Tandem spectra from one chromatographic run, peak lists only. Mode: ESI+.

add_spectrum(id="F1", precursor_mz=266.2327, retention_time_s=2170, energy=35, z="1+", peaks=[(248.986, 999)])

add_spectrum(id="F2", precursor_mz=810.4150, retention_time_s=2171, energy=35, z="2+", peaks=[(665.830, 119), (666.539, 140), (679.811, 414), (680.540, 472), (722.635, 211), (736.350, 999), (737.096, 891), (787.771, 104), (788.458, 194), (801.731, 172), (1065.361, 125), (1164.440, 346), (1165.516, 213), (1221.558, 135)])

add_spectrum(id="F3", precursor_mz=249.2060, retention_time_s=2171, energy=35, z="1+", peaks=[(101.919, 37), (114.887, 289), (116.083, 314), (117.027, 59), (117.957, 53), (174.109, 999), (176.125, 58), (179.971, 32), (208.223, 68), (231.961, 137)])

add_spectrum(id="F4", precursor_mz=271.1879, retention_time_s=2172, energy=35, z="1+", peaks=[(177.020, 184), (206.162, 134), (211.090, 125), (213.182, 126), (215.187, 135), (222.123, 106), (224.869, 126), (227.243, 155), (234.796, 187), (242.173, 287), (252.264, 782), (253.299, 999), (254.230, 260), (255.104, 94)])

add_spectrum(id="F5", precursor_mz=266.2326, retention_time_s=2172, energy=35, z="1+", peaks=[(248.980, 999)])

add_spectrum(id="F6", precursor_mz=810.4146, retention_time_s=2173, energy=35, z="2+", peaks=[(666.537, 111), (679.770, 420), (680.506, 504), (722.556, 222), (727.842, 95), (736.351, 999), (736.952, 691), (737.568, 294), (788.088, 253), (802.046, 236), (1065.446, 108), (1164.475, 335), (1165.506, 215), (1221.491, 139)])

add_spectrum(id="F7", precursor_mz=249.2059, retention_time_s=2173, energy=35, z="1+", peaks=[(101.062, 54), (102.028, 62), (116.053, 334), (116.939, 85), (136.031, 51), (173.019, 430), (174.081, 999), (206.982, 67), (208.179, 101), (209.059, 61), (214.124, 40), (222.145, 107), (230.244, 69), (232.076, 274)])

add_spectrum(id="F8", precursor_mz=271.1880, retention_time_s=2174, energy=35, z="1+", peaks=[(133.921, 126), (144.109, 115), (155.142, 131), (157.071, 119), (160.126, 156), (229.222, 129), (233.965, 254), (246.161, 118), (251.037, 119), (252.200, 693), (253.198, 999), (254.170, 834), (255.259, 136), (271.192, 416)])

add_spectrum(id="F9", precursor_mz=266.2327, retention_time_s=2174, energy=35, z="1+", peaks=[(249.008, 999)])

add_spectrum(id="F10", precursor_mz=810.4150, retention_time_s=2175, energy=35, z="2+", peaks=[(666.112, 233), (679.836, 447), (680.505, 484), (722.406, 134), (723.161, 152), (736.408, 999), (737.036, 859), (787.890, 157), (788.660, 117), (801.741, 184), (1065.414, 133), (1164.444, 307), (1165.513, 192), (1221.498, 126)])

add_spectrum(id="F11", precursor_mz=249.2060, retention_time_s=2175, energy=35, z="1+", peaks=[(114.911, 199), (116.108, 276), (118.044, 70), (134.042, 31), (171.947, 45), (173.163, 687), (174.161, 999), (176.039, 47), (180.012, 34), (190.207, 36), (191.083, 62), (204.012, 36), (208.112, 119), (232.092, 147)])

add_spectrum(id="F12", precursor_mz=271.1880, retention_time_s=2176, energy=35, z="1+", peaks=[(137.114, 67), (141.047, 71), (157.102, 97), (160.952, 105), (174.141, 106), (211.138, 173), (226.100, 67), (229.160, 124), (236.161, 120), (242.219, 199), (243.256, 176), (252.040, 589), (253.098, 999), (254.254, 309)])

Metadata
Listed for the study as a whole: Jatropha curcas, blank sample
Acquired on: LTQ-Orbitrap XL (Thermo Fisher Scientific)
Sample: dev stage: stage 2; isolate: KDRI2022_SE15_JC0002; tissue: fruit
Project: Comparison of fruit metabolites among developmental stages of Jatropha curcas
